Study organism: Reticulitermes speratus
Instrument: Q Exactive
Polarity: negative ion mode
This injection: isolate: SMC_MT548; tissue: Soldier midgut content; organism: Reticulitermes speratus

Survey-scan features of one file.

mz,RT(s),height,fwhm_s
492.804,311,1.3e4,16
344.864,311,1.3e4,39
380.865,313,2.5e4,16
459.837,313,2.4e4,9
476.847,313,2.2e4,58
342.117,313,1.8e4,16
444.910,313,1.6e4,30
486.787,313,1.4e4,22
284.950,313,1.3e4,54
492.820,315,3.5e4,9
296.913,315,3.1e4,12
334.880,315,2.6e4,11
318.894,315,2.5e4,14
488.807,315,2.2e4,7
340.854,315,2.1e4,22
540.820,315,2.0e4,31
410.812,315,1.9e4,35
321.872,315,1.8e4,19
494.789,315,1.7e4,11
318.906,315,1.6e4,25
426.908,315,1.6e4,24
459.804,315,1.5e4,18
430.849,315,1.4e4,7
344.979,315,1.4e4,18
330.874,315,1.3e4,26
529.801,318,1.4e4,27
237.930,318,1.3e4,21
493.819,319,2.3e4,82
480.989,319,1.5e4,37
294.954,319,1.3e4,15
316.947,321,2.0e4,44
416.878,321,1.6e4,13
321.920,323,1.9e4,64
325.905,323,1.8e4,76
354.957,323,1.5e4,39
467.834,323,1.4e4,18
573.788,323,1.4e4,7
253.918,325,1.6e4,35
383.879,325,1.4e4,68
495.844,325,1.3e4,10
